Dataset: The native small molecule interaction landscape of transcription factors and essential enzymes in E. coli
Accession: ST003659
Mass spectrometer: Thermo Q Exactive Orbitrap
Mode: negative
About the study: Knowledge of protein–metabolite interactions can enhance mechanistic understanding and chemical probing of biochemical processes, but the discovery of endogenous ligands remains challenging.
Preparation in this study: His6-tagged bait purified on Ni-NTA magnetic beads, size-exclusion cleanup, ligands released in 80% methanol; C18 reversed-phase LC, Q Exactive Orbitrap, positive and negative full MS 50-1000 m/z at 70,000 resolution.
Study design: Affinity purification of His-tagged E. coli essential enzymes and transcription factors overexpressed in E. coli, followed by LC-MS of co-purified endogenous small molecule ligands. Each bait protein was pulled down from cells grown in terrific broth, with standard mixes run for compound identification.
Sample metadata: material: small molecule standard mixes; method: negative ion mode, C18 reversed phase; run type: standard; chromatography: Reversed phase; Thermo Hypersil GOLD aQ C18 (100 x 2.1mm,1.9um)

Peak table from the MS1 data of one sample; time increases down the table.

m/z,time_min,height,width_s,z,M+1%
651.040,4.53,1.1e5,9,1,44
249.057,4.53,1.0e5,10,-,-
406.014,4.53,1.0e5,7,-,-
211.589,4.53,9.2e4,8,-,-
753.228,4.53,8.9e4,7,-,-
362.121,4.53,8.5e4,7,-,-
287.070,4.53,8.0e4,7,-,-
278.024,4.53,7.5e4,6,-,-
379.106,4.53,7.2e4,10,-,-
899.163,4.53,7.1e4,5,-,-
205.013,4.53,6.9e4,16,-,-
517.210,4.53,6.7e4,9,-,-
579.047,4.53,6.2e4,10,-,-
408.012,4.53,5.7e4,7,-,-
331.152,4.53,5.6e4,6,-,-
159.938,4.53,5.5e4,96,-,-
555.032,4.53,5.5e4,6,-,-
601.057,4.53,5.5e4,10,-,-
759.177,4.53,5.3e4,6,-,-
425.290,4.53,4.9e4,15,-,-
245.106,4.53,4.9e4,8,-,-
743.205,4.53,4.7e4,6,-,-
669.044,4.53,4.5e4,11,-,-
457.084,4.53,4.2e4,5,-,-
339.216,4.53,4.1e4,11,-,-
251.054,4.53,4.0e4,5,-,-
406.072,4.53,4.0e4,6,-,-
421.207,4.53,3.8e4,15,-,-
461.239,4.53,3.6e4,10,-,-
199.006,4.53,3.6e4,213,-,-
685.010,4.53,3.5e4,6,-,-
381.094,4.53,3.0e4,8,-,-
257.998,4.53,2.9e4,4,-,-
655.031,4.55,1.3e5,10,-,-
541.052,4.55,8.7e4,9,-,-
837.192,4.55,7.6e4,6,-,-
441.106,4.55,7.5e4,10,-,-
738.982,4.55,7.4e4,8,-,-
427.069,4.55,7.3e4,8,-,-
495.083,4.55,6.8e4,10,-,-
316.958,4.55,6.0e4,9,-,-
556.030,4.55,6.0e4,9,-,-
471.099,4.55,5.7e4,8,-,-
673.033,4.55,5.6e4,9,-,-
643.240,4.55,5.0e4,4,-,-
383.093,4.55,4.9e4,11,-,-
355.158,4.55,4.8e4,43,-,-
585.079,4.55,4.8e4,7,-,-
691.257,4.55,4.7e4,4,-,-
381.264,4.55,4.6e4,20,-,-
397.258,4.55,4.5e4,10,-,-
512.063,4.55,4.2e4,11,-,-
868.933,4.55,4.2e4,10,-,-
190.018,4.55,4.1e4,30,-,-
293.045,4.55,3.7e4,15,-,-
413.290,4.55,3.5e4,13,-,-
455.045,4.55,3.5e4,6,-,-
625.041,4.55,3.3e4,9,-,-
718.002,4.55,3.1e4,7,-,-
429.249,4.55,3.0e4,49,-,-
443.300,4.55,2.4e4,9,-,-
418.168,4.56,1.3e5,4,-,-
543.076,4.56,1.2e5,11,-,-
735.004,4.56,1.0e5,9,-,-
796.974,4.56,9.0e4,9,-,-
232.046,4.56,8.2e4,14,-,-
731.015,4.56,6.3e4,13,-,-
589.069,4.56,6.0e4,9,-,-
670.995,4.56,4.8e4,8,-,-
266.017,4.56,4.7e4,17,-,-
595.018,4.56,4.1e4,11,-,-
337.238,4.56,3.9e4,10,-,-
353.233,4.56,3.3e4,39,-,-
311.020,4.56,3.1e4,7,-,-
204.034,4.56,2.9e4,8,-,-
415.270,4.56,2.8e4,23,-,-
208.920,4.56,2.6e4,7,-,-
355.248,4.58,1.0e5,10,-,-
327.217,4.58,9.3e4,38,-,-
261.042,4.58,6.8e4,60,-,-
191.014,4.58,4.6e4,22,-,-
375.202,4.58,3.4e4,5,-,-
465.306,4.58,2.4e4,11,-,-
173.044,4.59,3.0e4,6,-,-
191.107,4.59,2.2e4,13,-,-
301.202,4.59,2.2e4,11,-,-
500.848,4.63,4.8e4,66,-,-
370.891,4.63,3.8e4,96,-,-
310.887,4.63,2.4e4,32,-,-
160.841,4.63,2.1e4,6,-,-
271.228,4.65,1.3e5,7,-,-
183.138,4.65,5.0e4,19,-,-
440.843,4.65,4.2e4,48,-,-
301.166,4.65,2.2e4,28,-,-
223.095,4.65,2.0e4,9,-,-
267.197,4.66,7.5e4,11,-,-
515.149,4.66,3.3e4,7,-,-
415.023,4.66,3.0e4,44,-,-
174.894,4.66,3.0e4,80,-,-
209.961,4.66,2.5e4,32,-,-
275.150,4.66,2.0e4,10,-,-
448.307,4.68,3.7e4,27,-,-
281.212,4.68,2.5e4,37,-,-
438.880,4.68,1.8e4,10,-,-
387.134,4.70,5.1e4,6,-,-
329.270,4.70,4.7e4,9,-,-
646.785,4.70,3.2e4,47,-,-
423.872,4.70,3.0e4,48,-,-
491.859,4.70,2.5e4,69,-,-
250.063,4.71,1.1e5,8,2,42
717.230,4.71,3.5e4,11,-,-
404.915,4.71,3.1e4,60,-,-
195.138,4.71,2.1e4,9,-,-
266.890,4.73,4.7e4,115,-,-
470.820,4.73,3.6e4,58,-,-
454.841,4.73,2.9e4,50,-,-
280.912,4.73,2.8e4,47,-,-
346.864,4.73,2.5e4,26,-,-
369.264,4.75,4.4e4,83,-,-
380.879,4.75,2.6e4,41,-,-
239.128,4.75,2.4e4,45,-,-
260.902,4.75,2.3e4,17,-,-
569.808,4.75,2.0e4,12,-,-
600.778,4.77,4.5e4,62,-,-
356.892,4.77,4.4e4,78,-,-
369.084,4.77,4.4e4,6,-,-
538.807,4.77,4.1e4,121,-,-
285.119,4.77,3.8e4,4,-,-
355.898,4.77,3.3e4,73,-,-
291.160,4.77,3.2e4,17,-,-
154.946,4.77,2.3e4,20,-,-
584.798,4.77,2.2e4,11,-,-
203.945,4.77,2.0e4,12,-,-
186.157,4.77,2.0e4,4,-,-
455.302,4.77,1.9e4,4,-,-
363.087,4.78,5.7e4,10,-,-
343.249,4.78,4.7e4,23,-,-
450.146,4.78,3.1e4,5,-,-
277.922,4.78,2.1e4,16,-,-
188.100,4.78,2.1e4,14,-,-
532.875,4.78,1.8e4,8,-,-
326.901,4.80,1.2e5,96,-,-
339.254,4.80,7.2e4,12,-,-
512.962,4.82,1.2e5,4,-,-
532.968,4.82,7.0e4,4,-,-
248.924,4.82,5.0e4,105,-,-
285.243,4.82,3.3e4,5,-,-
399.239,4.84,2.1e4,6,-,-
401.290,4.84,2.0e4,12,-,-
201.076,4.84,2.0e4,17,-,-
457.281,4.84,1.8e4,7,-,-
570.802,4.85,2.1e4,10,-,-
285.134,4.85,1.8e4,9,-,-
333.192,4.85,1.8e4,8,-,-
313.181,4.87,7.7e4,7,-,-
419.896,4.87,6.9e4,99,-,-
197.154,4.87,4.9e4,23,-,-
210.958,4.87,3.1e4,112,-,-
643.194,4.87,2.9e4,6,-,-
273.189,4.87,2.7e4,17,-,-
239.165,4.87,2.2e4,7,-,-
343.176,4.87,2.2e4,12,-,-
429.249,4.87,2.1e4,9,-,-
161.935,4.87,1.9e4,4,-,-
270.874,4.87,1.8e4,14,-,-
492.856,4.89,3.0e4,77,-,-
824.746,4.89,2.9e4,45,-,-
399.169,4.89,2.8e4,9,-,-
508.832,4.89,2.4e4,37,-,-
323.186,4.89,2.1e4,7,-,-
349.241,4.89,2.1e4,20,-,-
284.857,4.89,2.1e4,7,-,-
347.169,4.91,9.3e4,6,-,-
315.254,4.91,6.6e4,20,-,-
409.296,4.91,3.9e4,19,-,-
766.738,4.91,2.4e4,40,-,-
341.269,4.91,2.3e4,16,-,-
483.333,4.91,2.2e4,16,-,-
411.275,4.91,1.8e4,9,-,-
355.285,4.92,8.0e4,13,-,-
165.040,4.92,7.8e4,4,-,-
401.181,4.92,3.7e4,16,-,-
427.306,4.92,3.2e4,54,-,-
734.760,4.92,2.2e4,5,-,-
583.824,4.92,2.2e4,12,-,-
353.212,4.94,1.2e5,5,-,-
427.201,4.94,5.3e4,7,-,-
553.829,4.94,2.2e4,38,-,-
549.854,4.94,2.1e4,39,-,-
381.113,4.96,1.3e5,6,1,30
439.118,4.96,1.3e5,6,1,31
438.864,4.96,7.1e4,82,-,-
566.845,4.96,4.9e4,81,-,-
406.905,4.96,4.0e4,116,-,-
441.126,4.96,3.9e4,113,-,-
439.850,4.96,3.3e4,70,-,-
554.802,4.96,3.3e4,61,-,-
357.265,4.96,3.0e4,41,-,-
507.836,4.96,2.9e4,66,-,-
293.045,4.96,2.3e4,9,-,-
